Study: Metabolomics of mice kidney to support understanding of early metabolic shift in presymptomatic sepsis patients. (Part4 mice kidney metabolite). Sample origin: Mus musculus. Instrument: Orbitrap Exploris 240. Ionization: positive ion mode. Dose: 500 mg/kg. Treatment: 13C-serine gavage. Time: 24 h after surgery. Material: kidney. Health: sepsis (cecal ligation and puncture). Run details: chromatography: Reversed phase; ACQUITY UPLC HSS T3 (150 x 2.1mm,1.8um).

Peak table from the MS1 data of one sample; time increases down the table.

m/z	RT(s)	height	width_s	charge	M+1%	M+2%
837.387	555	5.0e5	13	-	-	-
887.854	555	4.9e5	8	-	-	-
323.200	555	4.6e5	4	-	-	-
749.349	555	4.5e5	15	-	-	-
711.833	555	4.5e5	8	-	-	-
301.218	555	4.4e5	3	-	-	-
946.908	555	4.3e5	9	-	-	-
95.085	555	4.2e5	5	-	-	-
710.234	555	4.0e5	9	-	-	-
887.918	555	3.7e5	9	-	-	-
676.556	555	3.6e5	4	-	-	-
385.293	555	3.5e5	3	-	-	-
792.591	555	3.4e5	39	-	-	-
837.799	555	3.3e5	5	-	-	-
201.185	555	3.3e5	3	-	-	-
711.531	555	3.3e5	8	-	-	-
415.210	555	3.3e5	4	-	-	-
750.401	555	3.0e5	3	-	-	-
712.231	555	3.0e5	10	-	-	-
712.283	555	3.0e5	12	-	-	-
886.416	556	1.3e6	10	-	-	-
789.149	556	1.1e6	5	-	-	-
747.825	556	9.5e5	4	-	-	-
886.105	556	9.4e5	5	-	-	-
710.385	556	7.8e5	4	-	-	-
837.624	556	7.4e5	7	-	-	-
945.243	556	7.2e5	12	3	99	-
834.686	556	7.0e5	5	-	-	-
833.979	556	7.0e5	6	-	-	-
946.707	556	6.3e5	7	-	-	-
835.746	556	5.9e5	7	-	-	-
834.570	556	5.8e5	12	-	-	-
889.913	556	5.5e5	6	-	-	-
749.559	556	5.5e5	11	1	57	-
712.081	556	5.5e5	7	-	-	-
748.716	556	5.2e5	6	-	-	-
887.729	556	4.9e5	12	-	-	-
945.709	556	4.9e5	6	-	-	-
886.796	556	4.9e5	3	1	59	-
750.663	556	4.7e5	9	-	-	-
748.036	556	4.5e5	14	-	-	-
837.269	556	4.5e5	6	-	-	-
203.086	556	4.1e5	29	-	-	-
310.238	556	4.0e5	3	-	-	-
887.542	556	3.9e5	16	-	-	-
836.684	556	3.9e5	7	-	-	-
790.591	556	3.7e5	7	3	191	-
946.842	556	3.5e5	9	-	-	-
675.369	556	3.2e5	8	-	-	-
746.879	557	9.9e5	4	-	-	-
747.772	557	9.8e5	11	-	-	-
789.315	557	7.9e5	8	-	-	-
787.704	557	7.0e5	7	-	-	-
789.371	557	6.3e5	12	-	-	-
791.199	557	6.3e5	7	1	76	-
788.426	557	5.7e5	11	-	-	-
710.283	557	4.8e5	11	-	-	-
837.566	557	4.7e5	9	-	-	-
840.736	557	3.2e5	5	-	-	-
834.744	557	2.9e5	5	-	-	-
268.227	558	9.3e5	4	-	-	-
191.179	558	8.7e5	4	-	-	-
791.143	558	3.4e5	7	-	-	-
233.190	558	3.3e5	4	-	-	-
742.981	558	3.0e5	7	-	-	-
750.504	558	2.8e5	3	-	-	-
655.513	558	1.9e5	5	-	-	-
749.140	558	2.6e5	7	-	-	-
791.255	558	2.5e5	6	-	-	-
373.306	559	5.7e5	3	-	-	-
637.469	559	2.5e5	9	-	-	-
531.258	560	6.2e5	4	-	-	-
429.319	560	5.5e5	4	-	-	-
792.423	560	1.9e5	3	-	-	-
387.274	561	5.5e5	9	-	-	-
791.202	561	2.9e5	3	-	-	-
542.324	562	3.5e5	3	-	-	-
247.227	563	4.5e5	5	-	-	-
748.932	563	2.2e5	4	-	-	-
395.277	563	1.5e5	5	-	-	-
253.216	563	1.9e5	6	-	-	-
748.609	563	1.7e5	6	-	-	-
473.345	564	2.5e5	3	-	-	-
271.227	564	2.1e5	20	-	-	-
343.311	564	1.8e5	11	-	-	-
183.078	564	1.5e5	5	-	-	-
405.285	565	6.9e5	5	-	-	-
344.226	565	3.2e5	9	-	-	-
741.459	565	1.8e5	6	-	-	-
123.080	565	1.4e5	6	-	-	-
402.339	565	5.1e5	10	-	-	-
271.190	565	4.2e5	5	-	-	-
834.512	565	3.8e5	3	-	-	-
407.294	565	2.9e5	11	-	-	-
282.279	565	1.7e5	5	-	-	-
623.453	565	1.6e5	10	-	-	-
719.445	566	3.5e5	5	2	67	-
391.362	566	2.2e5	11	-	-	-
267.268	567	5.1e5	11	-	-	-
697.432	567	4.0e5	9	2	88	-
393.309	567	2.7e5	3	-	-	-
416.354	567	2.4e5	11	-	-	-
364.227	567	2.0e5	3	-	-	-
793.593	567	1.7e5	21	-	-	-
308.280	567	1.5e5	7	-	-	-
675.419	567	7.1e5	5	2	67	-
421.309	567	1.5e5	9	-	-	-
385.312	567	1.5e5	7	-	-	-
653.406	568	7.8e5	7	2	85	-
390.358	568	7.7e5	11	-	-	-
631.393	569	1.1e6	8	2	75	-
615.456	569	2.5e5	18	-	-	-
609.380	570	1.3e6	8	2	61	-
636.399	571	1.1e6	4	1	35	-
258.243	571	8.8e5	6	1	19	-
616.462	571	3.3e5	5	-	-	-
601.440	571	2.3e5	9	2	50	-
660.489	571	2.2e5	3	-	-	-
395.277	571	1.7e5	3	-	-	-
572.437	572	3.2e5	3	-	-	-
107.070	573	9.7e5	5	-	-	-
425.215	573	9.6e5	4	1	23	-
329.160	573	8.2e5	4	1	18	-
528.411	573	3.3e5	4	-	-	-
269.209	573	2.9e5	4	-	-	-
264.253	573	2.5e5	3	-	-	-
280.225	573	2.5e5	6	-	-	-
361.222	573	2.3e5	5	-	-	-
484.385	573	4.0e5	3	-	-	-
408.253	573	1.6e5	8	-	-	-
680.426	574	9.3e5	4	1	32	-
600.468	574	6.9e5	4	1	31	-
433.275	574	3.8e5	9	1	39	-
291.253	575	1.3e6	4	1	17	-
396.332	575	6.2e5	4	-	-	-
440.358	575	5.1e5	3	-	-	-
308.280	575	4.9e5	4	-	-	-
335.279	575	4.6e5	4	-	-	-
352.306	575	4.2e5	4	-	-	-
494.324	575	2.0e5	3	-	-	-
477.301	575	1.4e6	8	2	59	-
284.331	575	6.0e5	6	1	22	-
279.232	575	1.5e5	17	-	-	-
724.452	576	4.4e5	4	1	38	-
936.568	576	4.1e5	9	1	60	-
644.494	576	2.4e5	3	-	-	-
579.427	576	1.4e5	11	-	-	-
285.206	577	1.4e6	3	1	16	-
455.288	577	1.0e6	9	2	54	-
892.542	577	7.3e5	9	1	51	-
330.337	577	6.1e5	4	1	22	-
341.172	577	3.2e5	4	-	-	-
250.178	577	2.2e5	22	-	-	-
298.274	577	1.4e5	5	-	-	-
848.516	577	9.6e5	10	1	48	15
433.777	577	2.4e5	9	-	-	-
320.243	577	1.9e5	6	-	-	-
452.280	577	1.7e5	9	-	-	-
241.216	577	1.6e5	14	-	-	-
768.478	578	1.6e5	3	-	-	-
387.274	578	1.8e5	5	-	-	-
804.490	579	1.4e6	9	1	48	17
422.311	579	1.0e6	5	1	23	-
405.285	579	7.7e5	5	1	26	-
375.290	579	4.2e5	4	2	38	-
593.443	579	2.7e5	13	2	56	-
395.277	579	2.0e5	3	-	-	-
355.285	579	1.9e5	3	-	-	-
298.347	579	1.8e5	5	-	-	-
760.464	580	1.2e6	9	1	50	15
397.305	580	2.6e5	4	-	-	-
227.164	580	2.1e5	7	-	-	-
203.128	580	1.3e6	4	1	11	-
716.437	580	1.2e6	9	1	43	14
185.117	580	9.8e5	5	-	-	-
231.159	580	7.0e5	4	-	-	-
318.264	581	6.5e5	7	-	-	-
199.133	581	2.0e5	5	-	-	-
139.112	581	1.9e5	5	-	-	-
301.216	581	1.6e5	3	-	-	-
121.101	581	1.4e5	7	-	-	-
672.411	582	1.0e6	9	1	44	16
628.385	582	7.3e5	9	1	47	-
325.178	583	2.3e5	7	-	-	-
584.358	584	6.4e5	9	1	38	-
372.347	584	4.2e5	4	-	-	-
496.306	584	3.0e5	9	-	-	-
394.330	584	2.9e5	3	-	-	-
557.414	584	1.8e5	9	2	60	-
177.112	584	1.6e5	5	-	-	-
444.362	584	5.5e5	4	-	-	-
540.332	584	4.1e5	9	1	31	-
449.318	585	2.0e5	3	-	-	-
343.296	586	1.8e5	6	-	-	-
267.194	587	1.8e5	8	-	-	-
406.121	588	1.8e5	4	-	-	-
227.201	589	2.8e5	5	-	-	-
209.190	589	1.5e5	6	-	-	-
571.931	590	1.6e5	23	-	-	-
383.141	591	1.8e5	3	-	-	-
